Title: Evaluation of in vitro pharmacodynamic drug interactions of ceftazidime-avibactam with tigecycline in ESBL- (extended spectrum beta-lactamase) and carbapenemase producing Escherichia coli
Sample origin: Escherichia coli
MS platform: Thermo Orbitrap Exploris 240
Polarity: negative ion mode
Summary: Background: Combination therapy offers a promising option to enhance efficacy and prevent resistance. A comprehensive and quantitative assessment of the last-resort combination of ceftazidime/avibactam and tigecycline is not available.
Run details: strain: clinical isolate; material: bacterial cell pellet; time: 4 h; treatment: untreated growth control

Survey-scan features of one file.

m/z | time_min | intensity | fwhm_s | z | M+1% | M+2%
591.6086 | 0.70 | 4.4e5 | 4 | - | - | -
485.4214 | 0.70 | 4.4e5 | 4 | - | - | -
599.5298 | 0.70 | 4.0e5 | 4 | 1 | 32 | -
393.3745 | 0.70 | 3.9e5 | 4 | - | - | -
471.4423 | 0.70 | 3.9e5 | 4 | 1 | 35 | -
575.5772 | 0.70 | 3.9e5 | 4 | 1 | 43 | -
423.3851 | 0.70 | 3.8e5 | 6 | - | - | -
421.4056 | 0.70 | 3.5e5 | 3 | - | - | -
85.0296 | 0.70 | 3.4e5 | 44 | - | - | -
435.4213 | 0.70 | 3.4e5 | 4 | - | - | -
443.3747 | 0.70 | 3.4e5 | 4 | - | - | -
167.0715 | 0.70 | 3.3e5 | 4 | - | - | -
442.3905 | 0.70 | 3.2e5 | 3 | - | - | -
465.4318 | 0.70 | 3.0e5 | 6 | - | - | -
513.4889 | 0.70 | 3.0e5 | 3 | 1 | 36 | -
384.3490 | 0.70 | 3.0e5 | 4 | - | - | -
401.3641 | 0.70 | 2.9e5 | 4 | - | - | -
437.4368 | 0.70 | 2.9e5 | 5 | - | - | -
507.4783 | 0.70 | 2.8e5 | 4 | - | - | -
429.3590 | 0.70 | 2.8e5 | 4 | - | - | -
352.3228 | 0.70 | 2.7e5 | 4 | - | - | -
463.4526 | 0.70 | 2.6e5 | 4 | - | - | -
351.2335 | 0.70 | 2.6e5 | 3 | - | - | -
429.3956 | 0.70 | 2.6e5 | 6 | - | - | -
399.3484 | 0.70 | 2.6e5 | 6 | - | - | -
443.4108 | 0.70 | 2.5e5 | 4 | - | - | -
181.0872 | 0.70 | 2.4e5 | 6 | - | - | -
414.3594 | 0.70 | 2.4e5 | 4 | - | - | -
626.5475 | 0.70 | 2.3e5 | 5 | - | - | -
297.0473 | 0.70 | 2.2e5 | 7 | - | - | -
549.5252 | 0.70 | 2.2e5 | 4 | - | - | -
403.3434 | 0.70 | 2.2e5 | 4 | - | - | -
270.2078 | 0.70 | 2.1e5 | 4 | - | - | -
633.6555 | 0.70 | 2.1e5 | 3 | 1 | 59 | -
848.5348 | 0.70 | 2.0e5 | 3 | - | - | -
617.6238 | 0.70 | 2.0e5 | 3 | - | - | -
477.4681 | 0.70 | 2.0e5 | 4 | - | - | -
387.3123 | 0.70 | 2.0e5 | 4 | - | - | -
343.3221 | 0.70 | 2.0e5 | 3 | - | - | -
441.3590 | 0.70 | 1.9e5 | 3 | - | - | -
459.3698 | 0.70 | 1.9e5 | 4 | - | - | -
445.3899 | 0.70 | 1.8e5 | 4 | - | - | -
471.4062 | 0.70 | 1.8e5 | 5 | - | - | -
282.2443 | 0.70 | 1.8e5 | 4 | - | - | -
427.3435 | 0.70 | 1.7e5 | 6 | - | - | -
443.2477 | 0.70 | 1.6e5 | 3 | - | - | -
479.4837 | 0.70 | 1.6e5 | 4 | - | - | -
457.3539 | 0.70 | 1.6e5 | 3 | - | - | -
441.3952 | 0.70 | 1.6e5 | 3 | - | - | -
475.3388 | 0.70 | 1.6e5 | 3 | - | - | -
481.4266 | 0.70 | 1.6e5 | 4 | - | - | -
469.4268 | 0.70 | 1.5e5 | 3 | - | - | -
149.0097 | 0.70 | 1.4e5 | 3 | - | - | -
529.4839 | 0.70 | 1.4e5 | 3 | - | - | -
398.3283 | 0.70 | 1.4e5 | 3 | - | - | -
583.4947 | 0.70 | 1.4e5 | 3 | - | - | -
339.3099 | 0.70 | 1.4e5 | 3 | - | - | -
455.3747 | 0.70 | 1.2e5 | 6 | - | - | -
235.1215 | 0.70 | 1.2e5 | 4 | - | - | -
167.0379 | 0.70 | 1.1e5 | 3 | - | - | -
360.2916 | 0.70 | 1.1e5 | 3 | - | - | -
525.4530 | 0.70 | 1.1e5 | 3 | - | - | -
380.3541 | 0.70 | 1.1e5 | 3 | - | - | -
569.5513 | 0.70 | 1.1e5 | 3 | - | - | -
381.3744 | 0.71 | 2.0e6 | 4 | 1 | 26 | -
250.1450 | 0.71 | 1.3e6 | 4 | 1 | 21 | -
453.3955 | 0.71 | 1.1e6 | 5 | 1 | 29 | -
353.3430 | 0.71 | 9.0e5 | 6 | 1 | 24 | -
437.2411 | 0.71 | 8.1e5 | 6 | - | - | -
406.2354 | 0.71 | 7.7e5 | 5 | 1 | 27 | -
351.3273 | 0.71 | 6.4e5 | 5 | - | - | -
372.3125 | 0.71 | 5.7e5 | 5 | 1 | 24 | -
412.3438 | 0.71 | 5.4e5 | 6 | - | - | -
379.3589 | 0.71 | 4.2e5 | 5 | - | - | -
401.3279 | 0.71 | 4.1e5 | 5 | - | - | -
359.3171 | 0.71 | 3.3e5 | 6 | - | - | -
352.2134 | 0.71 | 3.1e5 | 6 | - | - | -
410.3281 | 0.71 | 3.0e5 | 4 | - | - | -
381.2476 | 0.71 | 2.9e5 | 6 | - | - | -
400.3440 | 0.71 | 2.8e5 | 4 | - | - | -
387.3488 | 0.71 | 2.7e5 | 4 | - | - | -
415.3434 | 0.71 | 2.5e5 | 4 | - | - | -
357.3017 | 0.71 | 2.3e5 | 7 | - | - | -
417.3591 | 0.71 | 2.1e5 | 3 | - | - | -
445.3540 | 0.71 | 1.7e5 | 3 | - | - | -
107.0364 | 0.72 | 9.4e5 | 2 | - | - | -
417.3229 | 0.72 | 8.4e5 | 4 | 1 | 29 | -
320.1618 | 0.72 | 5.8e5 | 5 | - | - | -
714.5787 | 0.72 | 5.5e5 | 3 | - | - | -
223.1341 | 0.72 | 4.7e5 | 8 | - | - | -
262.1814 | 0.72 | 4.6e5 | 4 | - | - | -
435.3153 | 0.72 | 4.3e5 | 5 | - | - | -
417.2512 | 0.72 | 3.7e5 | 7 | - | - | -
386.3281 | 0.72 | 3.4e5 | 6 | - | - | -
317.1399 | 0.72 | 3.3e5 | 4 | - | - | -
301.2750 | 0.72 | 3.0e5 | 3 | - | - | -
408.2064 | 0.72 | 2.9e5 | 6 | - | - | -
281.2124 | 0.72 | 2.6e5 | 9 | - | - | -
415.3071 | 0.72 | 2.6e5 | 6 | - | - | -
403.3072 | 0.72 | 2.3e5 | 3 | - | - | -
395.2630 | 0.72 | 2.2e5 | 4 | - | - | -
448.2820 | 0.72 | 2.1e5 | 4 | - | - | -
425.4008 | 0.72 | 1.9e5 | 7 | - | - | -
385.3331 | 0.72 | 1.8e5 | 6 | - | - | -
375.3122 | 0.72 | 1.8e5 | 6 | - | - | -
249.1861 | 0.72 | 1.8e5 | 6 | - | - | -
359.2444 | 0.72 | 1.5e5 | 8 | - | - | -
389.2736 | 0.72 | 1.5e5 | 4 | - | - | -
337.3115 | 0.73 | 1.3e6 | 6 | 1 | 28 | -
321.2108 | 0.73 | 1.0e6 | 4 | 1 | 18 | -
298.1660 | 0.73 | 9.4e5 | 4 | - | - | -
155.0019 | 0.73 | 9.0e5 | 27 | - | - | -
408.2146 | 0.73 | 8.1e5 | 5 | 1 | 24 | -
349.2422 | 0.73 | 6.6e5 | 5 | - | - | -
389.2915 | 0.73 | 6.4e5 | 5 | - | - | -
381.3379 | 0.73 | 4.8e5 | 6 | - | - | -
428.3386 | 0.73 | 4.6e5 | 5 | - | - | -
246.1501 | 0.73 | 4.3e5 | 5 | - | - | -
359.2807 | 0.73 | 2.9e5 | 7 | - | - | -
317.2699 | 0.73 | 2.9e5 | 7 | - | - | -
421.2996 | 0.73 | 2.8e5 | 4 | - | - | -
235.1342 | 0.73 | 2.7e5 | 5 | - | - | -
266.0745 | 0.73 | 2.7e5 | 9 | - | - | -
347.2267 | 0.73 | 2.5e5 | 6 | - | - | -
255.1240 | 0.73 | 2.4e5 | 14 | - | - | -
295.1664 | 0.73 | 2.4e5 | 4 | - | - | -
136.8633 | 0.73 | 2.3e5 | 7 | - | - | -
375.2758 | 0.73 | 2.3e5 | 6 | - | - | -
404.2198 | 0.73 | 2.2e5 | 4 | - | - | -
263.1654 | 0.73 | 2.0e5 | 3 | - | - | -
315.2543 | 0.73 | 1.8e5 | 3 | - | - | -
429.3226 | 0.73 | 1.7e5 | 6 | - | - | -
401.2914 | 0.73 | 1.5e5 | 3 | - | - | -
303.2542 | 0.73 | 1.4e5 | 5 | - | - | -
384.3125 | 0.73 | 1.4e5 | 4 | - | - | -
658.5162 | 0.74 | 1.9e6 | 5 | 1 | 43 | 8
309.2802 | 0.74 | 1.0e6 | 8 | - | - | -
239.1654 | 0.74 | 8.9e5 | 4 | - | - | -
169.8338 | 0.74 | 7.5e5 | 45 | - | - | -
714.4521 | 0.74 | 7.5e5 | 4 | 1 | 37 | -
171.8323 | 0.74 | 4.3e5 | 6 | - | - | -
425.3642 | 0.74 | 3.4e5 | 4 | - | - | -
224.0281 | 0.74 | 3.1e5 | 9 | - | - | -
259.2281 | 0.74 | 2.5e5 | 6 | - | - | -
623.5986 | 0.74 | 2.4e5 | 4 | - | - | -
154.0637 | 0.74 | 2.2e5 | 5 | - | - | -
435.2249 | 0.74 | 2.2e5 | 6 | - | - | -
343.2859 | 0.74 | 2.0e5 | 3 | - | - | -
208.0981 | 0.74 | 1.9e5 | 3 | - | - | -
399.3123 | 0.74 | 1.9e5 | 5 | - | - | -
373.2602 | 0.74 | 1.9e5 | 9 | - | - | -
361.2961 | 0.74 | 1.8e5 | 4 | - | - | -
443.3382 | 0.74 | 1.5e5 | 4 | - | - | -
295.2643 | 0.75 | 1.9e6 | 5 | 1 | 18 | -
381.2323 | 0.75 | 1.9e6 | 4 | 1 | 23 | -
379.2528 | 0.75 | 1.3e6 | 4 | 1 | 24 | -
309.1745 | 0.75 | 1.1e6 | 4 | - | - | -
167.1443 | 0.75 | 1.1e6 | 4 | 1 | 20 | -
425.2583 | 0.75 | 1.1e6 | 4 | - | - | -
191.1079 | 0.75 | 9.9e5 | 4 | - | - | -
353.2161 | 0.75 | 9.0e5 | 5 | 1 | 34 | -
353.2009 | 0.75 | 8.2e5 | 4 | - | - | -
700.4364 | 0.75 | 8.0e5 | 3 | 1 | 49 | -
254.1400 | 0.75 | 7.7e5 | 4 | - | - | -
240.0595 | 0.75 | 7.6e5 | 5 | - | - | -
303.2330 | 0.75 | 7.2e5 | 6 | - | - | -
539.5047 | 0.75 | 6.9e5 | 5 | 1 | 39 | -
567.5357 | 0.75 | 6.0e5 | 4 | 1 | 48 | -
225.1498 | 0.75 | 5.1e5 | 5 | - | - | -
365.2373 | 0.75 | 4.8e5 | 3 | - | - | -
426.2170 | 0.75 | 4.4e5 | 5 | - | - | -
469.2844 | 0.75 | 4.1e5 | 4 | - | - | -
194.0825 | 0.75 | 3.3e5 | 3 | - | - | -
489.3256 | 0.75 | 3.2e5 | 6 | - | - | -
595.5670 | 0.75 | 3.2e5 | 4 | - | - | -
333.2650 | 0.75 | 2.6e5 | 4 | - | - | -
403.2893 | 0.75 | 2.1e5 | 7 | - | - | -
220.1469 | 0.75 | 2.0e5 | 7 | - | - | -
438.2445 | 0.75 | 2.0e5 | 7 | - | - | -
387.2762 | 0.75 | 2.0e5 | 4 | - | - | -
537.4892 | 0.75 | 1.8e5 | 4 | - | - | -
235.1706 | 0.75 | 1.7e5 | 4 | - | - | -
393.2687 | 0.75 | 1.7e5 | 4 | - | - | -
403.2709 | 0.75 | 1.7e5 | 8 | - | - | -
387.2396 | 0.75 | 1.5e5 | 4 | - | - | -
428.2145 | 0.75 | 1.4e5 | 4 | - | - | -
351.2215 | 0.76 | 1.0e6 | 6 | - | - | -
249.1498 | 0.76 | 8.1e5 | 4 | - | - | -
120.9014 | 0.76 | 8.0e5 | 9 | - | - | -
314.1611 | 0.76 | 6.9e5 | 3 | - | - | -
353.3067 | 0.76 | 6.8e5 | 5 | - | - | -
686.4204 | 0.76 | 5.8e5 | 2 | 1 | 45 | -
70.8167 | 0.76 | 3.8e5 | 4 | - | - | -
355.3224 | 0.76 | 3.7e5 | 6 | - | - | -
63.8088 | 0.76 | 3.5e5 | 2 | - | - | -
388.2248 | 0.76 | 3.0e5 | 7 | - | - | -
337.1847 | 0.76 | 2.8e5 | 5 | - | - | -
329.2337 | 0.76 | 2.7e5 | 7 | - | - | -
345.2288 | 0.76 | 2.7e5 | 5 | - | - | -
397.3331 | 0.76 | 2.2e5 | 6 | - | - | -
385.2238 | 0.76 | 2.0e5 | 3 | - | - | -
377.2369 | 0.76 | 1.9e5 | 3 | - | - | -
513.3101 | 0.76 | 1.6e5 | 6 | - | - | -
365.2681 | 0.76 | 1.4e5 | 4 | - | - | -
405.2502 | 0.76 | 1.4e5 | 7 | - | - | -
630.4850 | 0.77 | 2.0e6 | 4 | 1 | 39 | -
299.2018 | 0.77 | 1.4e6 | 5 | 1 | 25 | -
279.2332 | 0.77 | 1.2e6 | 6 | 1 | 28 | -
134.8948 | 0.77 | 7.6e5 | 5 | - | - | -
179.1080 | 0.77 | 5.4e5 | 5 | - | - | -
199.1341 | 0.77 | 4.8e5 | 4 | - | - | -
511.4733 | 0.77 | 4.8e5 | 4 | - | - | -
397.2271 | 0.77 | 3.6e5 | 4 | - | - | -
177.0923 | 0.77 | 3.4e5 | 6 | - | - | -
136.8918 | 0.77 | 2.8e5 | 6 | - | - | -
337.2367 | 0.77 | 2.6e5 | 3 | - | - | -
656.5004 | 0.77 | 1.9e5 | 4 | - | - | -
183.0109 | 0.77 | 1.7e5 | 3 | - | - | -
169.0872 | 0.78 | 8.7e5 | 4 | - | - | -
206.1189 | 0.78 | 6.8e5 | 3 | - | - | -
275.2228 | 0.78 | 4.3e5 | 3 | - | - | -
461.2946 | 0.78 | 3.5e5 | 5 | - | - | -
163.0767 | 0.78 | 3.3e5 | 2 | - | - | -
341.3065 | 0.78 | 2.6e5 | 7 | - | - | -
334.1773 | 0.78 | 2.5e5 | 4 | - | - | -
285.1708 | 0.78 | 2.5e5 | 7 | - | - | -
325.2750 | 0.78 | 2.3e5 | 8 | - | - | -
329.2701 | 0.78 | 2.2e5 | 6 | - | - | -
333.2076 | 0.78 | 2.2e5 | 7 | - | - | -
323.2594 | 0.78 | 2.1e5 | 8 | - | - | -
317.1971 | 0.78 | 1.9e5 | 6 | - | - | -
389.2554 | 0.78 | 1.7e5 | 8 | - | - | -
331.2128 | 0.78 | 1.6e5 | 7 | - | - | -
271.1916 | 0.78 | 1.2e5 | 7 | - | - | -
101.0609 | 0.79 | 8.7e5 | 24 | - | - | -
233.0821 | 0.79 | 6.3e5 | 5 | - | - | -
217.1811 | 0.79 | 2.7e5 | 5 | - | - | -
303.1814 | 0.79 | 2.5e5 | 7 | - | - | -
359.2080 | 0.79 | 2.4e5 | 5 | - | - | -
361.1879 | 0.79 | 2.4e5 | 10 | - | - | -
275.1654 | 0.79 | 2.2e5 | 6 | - | - | -
318.2290 | 0.79 | 2.2e5 | 3 | - | - | -
347.2078 | 0.79 | 2.2e5 | 7 | - | - | -
743.4866 | 0.79 | 2.2e5 | 6 | 1 | 63 | -
347.2443 | 0.79 | 1.9e5 | 6 | - | - | -
369.3018 | 0.79 | 1.6e5 | 7 | - | - | -
83.0584 | 0.80 | 8.8e5 | 2 | - | - | -
201.0140 | 0.80 | 8.0e5 | 6 | - | - | -
149.0610 | 0.80 | 5.7e5 | 4 | - | - | -
255.2900 | 0.80 | 4.7e5 | 5 | - | - | -
247.1705 | 0.80 | 4.4e5 | 5 | - | - | -
327.1911 | 0.80 | 3.5e5 | 2 | - | - | -
84.6154 | 0.80 | 2.5e5 | 3 | - | - | -
323.1689 | 0.80 | 2.5e5 | 6 | - | - | -
286.2025 | 0.80 | 2.4e5 | 5 | - | - | -
255.1603 | 0.80 | 2.0e5 | 6 | - | - | -
315.1452 | 0.80 | 1.7e5 | 7 | - | - | -
301.2021 | 0.80 | 1.6e5 | 8 | - | - | -
325.2386 | 0.80 | 1.4e5 | 5 | - | - | -
327.2909 | 0.80 | 1.3e5 | 4 | - | - | -
139.0766 | 0.80 | 1.2e5 | 4 | - | - | -
106.0412 | 0.81 | 1.7e6 | 3 | - | - | -
225.1862 | 0.81 | 1.6e6 | 5 | 1 | 15 | -
83.0252 | 0.81 | 7.8e5 | 3 | - | - | -
277.1847 | 0.81 | 7.8e5 | 5 | - | - | -
225.1135 | 0.81 | 2.6e5 | 7 | - | - | -
255.1791 | 0.81 | 2.5e5 | 2 | - | - | -
283.1553 | 0.81 | 2.4e5 | 6 | - | - | -
333.2287 | 0.81 | 2.2e5 | 7 | - | - | -
153.0923 | 0.81 | 2.0e5 | 6 | - | - | -
299.2229 | 0.81 | 1.9e5 | 4 | - | - | -
195.0777 | 0.81 | 1.8e5 | 4 | - | - | -
419.2655 | 0.81 | 1.7e5 | 6 | - | - | -
287.1502 | 0.81 | 1.5e5 | 8 | - | - | -
588.4379 | 0.81 | 1.5e5 | 6 | - | - | -
432.2797 | 0.81 | 1.3e5 | 4 | - | - | -
707.4871 | 0.83 | 2.0e6 | 5 | 1 | 50 | 15
297.2437 | 0.83 | 2.0e6 | 6 | 1 | 22 | -
731.4865 | 0.83 | 1.8e6 | 5 | 1 | 49 | -
717.4710 | 0.83 | 1.2e6 | 5 | 1 | 47 | -
81.5011 | 0.83 | 1.0e6 | 4 | - | - | -
211.1705 | 0.83 | 8.4e5 | 6 | 1 | 16 | -
295.2280 | 0.83 | 4.5e5 | 6 | - | - | -
283.2281 | 0.83 | 4.0e5 | 6 | - | - | -
81.6126 | 0.83 | 3.5e5 | 4 | - | - | -
83.1699 | 0.83 | 3.5e5 | 5 | - | - | -
801.5654 | 0.83 | 3.2e5 | 4 | - | - | -
313.2750 | 0.83 | 2.8e5 | 4 | - | - | -
251.1291 | 0.83 | 2.8e5 | 7 | - | - | -
82.8345 | 0.83 | 2.6e5 | 4 | - | - | -
85.9491 | 0.83 | 2.6e5 | 5 | - | - | -
305.1971 | 0.83 | 2.3e5 | 6 | - | - | -
309.1533 | 0.83 | 2.0e5 | 3 | - | - | -
347.1716 | 0.83 | 1.7e5 | 6 | - | - | -
315.2180 | 0.83 | 1.7e5 | 7 | - | - | -
267.1968 | 0.83 | 1.7e5 | 4 | - | - | -
405.2136 | 0.83 | 1.6e5 | 6 | - | - | -
343.2130 | 0.83 | 1.6e5 | 6 | - | - | -
421.2816 | 0.83 | 1.4e5 | 4 | - | - | -
373.1876 | 0.83 | 1.3e5 | 4 | - | - | -
263.1864 | 0.83 | 1.3e5 | 3 | - | - | -
269.2124 | 0.84 | 1.3e6 | 4 | 1 | 17 | -
679.4552 | 0.84 | 9.3e5 | 4 | 1 | 50 | -
665.4399 | 0.84 | 8.9e5 | 4 | 1 | 31 | -
299.2593 | 0.84 | 7.6e5 | 5 | 1 | 27 | -
79.9438 | 0.84 | 7.2e5 | 4 | - | - | -
763.5128 | 0.84 | 2.3e5 | 4 | - | - | -
80.0553 | 0.84 | 2.2e5 | 4 | - | - | -
574.4223 | 0.84 | 2.1e5 | 2 | - | - | -
200.0203 | 0.84 | 2.1e5 | 5 | - | - | -
311.2231 | 0.84 | 2.1e5 | 8 | - | - | -
111.0453 | 0.84 | 1.7e5 | 4 | - | - | -
771.5183 | 0.84 | 1.7e5 | 6 | - | - | -
379.2345 | 0.84 | 1.4e5 | 3 | - | - | -
333.1924 | 0.84 | 1.3e5 | 6 | - | - | -
267.1604 | 0.84 | 1.2e5 | 5 | - | - | -
84.7272 | 0.84 | 1.2e5 | 6 | - | - | -
86.0606 | 0.84 | 1.1e5 | 3 | - | - | -
257.1396 | 0.85 | 8.8e5 | 3 | - | - | -
255.1969 | 0.85 | 8.4e5 | 4 | 1 | 21 | -
169.0872 | 0.85 | 5.8e5 | 3 | - | - | -
99.0453 | 0.85 | 4.3e5 | 4 | - | - | -
277.1806 | 0.85 | 4.1e5 | 4 | - | - | -
241.1447 | 0.85 | 3.0e5 | 9 | - | - | -
261.1497 | 0.85 | 2.8e5 | 4 | - | - | -
229.1447 | 0.85 | 2.8e5 | 5 | - | - | -
287.1866 | 0.85 | 2.5e5 | 9 | - | - | -
363.2395 | 0.85 | 2.5e5 | 6 | - | - | -
289.1659 | 0.85 | 2.5e5 | 4 | - | - | -
285.1345 | 0.85 | 2.4e5 | 2 | - | - | -
285.2438 | 0.85 | 2.2e5 | 4 | - | - | -
305.2336 | 0.85 | 2.1e5 | 5 | - | - | -
253.1811 | 0.85 | 2.0e5 | 9 | - | - | -
195.1029 | 0.85 | 1.7e5 | 6 | - | - | -
257.1760 | 0.85 | 1.5e5 | 7 | - | - | -
361.2237 | 0.85 | 1.5e5 | 6 | - | - | -
271.1554 | 0.85 | 1.4e5 | 4 | - | - | -
273.1347 | 0.85 | 1.2e5 | 4 | - | - | -
291.1452 | 0.85 | 9.6e4 | 2 | - | - | -
343.1766 | 0.85 | 8.8e4 | 6 | - | - | -
195.1392 | 0.86 | 1.3e6 | 4 | - | - | -
155.0716 | 0.86 | 1.3e6 | 4 | 1 | 12 | -
113.0609 | 0.86 | 9.5e5 | 4 | - | - | -
271.2280 | 0.86 | 8.3e5 | 3 | - | - | -
277.1446 | 0.86 | 7.1e5 | 2 | - | - | -
298.0248 | 0.86 | 6.1e5 | 3 | - | - | -
305.1608 | 0.86 | 4.6e5 | 4 | - | - | -
363.2032 | 0.86 | 4.5e5 | 4 | - | - | -
321.1558 | 0.86 | 4.3e5 | 4 | - | - | -
241.1084 | 0.86 | 3.6e5 | 4 | - | - | -
97.0660 | 0.86 | 3.2e5 | 4 | - | - | -
257.2124 | 0.86 | 3.1e5 | 3 | - | - | -
229.1810 | 0.86 | 2.9e5 | 4 | - | - | -
247.1917 | 0.86 | 2.4e5 | 4 | - | - | -
313.2387 | 0.86 | 2.3e5 | 6 | - | - | -
317.2124 | 0.86 | 2.2e5 | 6 | - | - | -
379.1980 | 0.86 | 2.2e5 | 4 | - | - | -
321.1921 | 0.86 | 2.2e5 | 4 | - | - | -
95.0503 | 0.86 | 1.8e5 | 4 | - | - | -
243.1241 | 0.86 | 1.8e5 | 8 | - | - | -
303.1452 | 0.86 | 1.8e5 | 3 | - | - | -
207.1393 | 0.86 | 1.7e5 | 4 | - | - | -
333.1559 | 0.86 | 1.6e5 | 4 | - | - | -
275.1501 | 0.86 | 1.6e5 | 3 | - | - | -
313.2024 | 0.86 | 1.3e5 | 3 | - | - | -
245.1759 | 0.86 | 1.3e5 | 3 | - | - | -
407.2660 | 0.86 | 1.2e5 | 4 | - | - | -
236.1056 | 0.87 | 7.7e5 | 3 | - | - | -
183.1392 | 0.87 | 7.3e5 | 4 | - | - | -
311.1866 | 0.87 | 7.2e5 | 3 | - | - | -
243.1967 | 0.87 | 6.7e5 | 3 | - | - | -
169.1236 | 0.87 | 6.4e5 | 3 | - | - | -
269.1396 | 0.87 | 6.3e5 | 3 | 1 | 20 | -
241.1811 | 0.87 | 4.1e5 | 3 | - | - | -
315.1967 | 0.87 | 3.5e5 | 4 | - | - | -
421.2453 | 0.87 | 2.7e5 | 6 | - | - | -
315.2543 | 0.87 | 2.5e5 | 6 | - | - | -
279.0908 | 0.87 | 2.1e5 | 3 | - | - | -
307.1553 | 0.87 | 2.0e5 | 2 | - | - | -
233.1759 | 0.87 | 1.9e5 | 6 | - | - | -
283.1916 | 0.87 | 1.7e5 | 2 | - | - | -
183.0220 | 0.87 | 1.7e5 | 5 | - | - | -
297.1708 | 0.87 | 1.7e5 | 4 | - | - | -
259.1552 | 0.87 | 1.6e5 | 4 | - | - | -
87.0088 | 0.87 | 1.4e5 | 5 | - | - | -
183.1028 | 0.87 | 1.3e5 | 8 | - | - | -
331.1766 | 0.87 | 1.2e5 | 3 | - | - | -
509.2888 | 0.88 | 9.5e5 | 3 | 1 | 25 | -
213.1498 | 0.88 | 6.9e5 | 3 | 1 | 11 | -
209.1549 | 0.88 | 6.0e5 | 4 | 1 | 18 | -
78.0571 | 0.88 | 4.0e5 | 2 | - | - | -
227.1655 | 0.88 | 3.9e5 | 4 | - | - | -
215.1654 | 0.88 | 2.5e5 | 4 | - | - | -
329.1529 | 0.88 | 2.0e5 | 2 | - | - | -
315.1816 | 0.88 | 1.8e5 | 7 | - | - | -
243.1603 | 0.88 | 1.6e5 | 7 | - | - | -
201.1135 | 0.88 | 1.6e5 | 3 | - | - | -
215.1289 | 0.88 | 1.4e5 | 2 | - | - | -
285.2073 | 0.88 | 1.1e5 | 3 | - | - | -
199.0978 | 0.88 | 9.5e4 | 3 | - | - | -
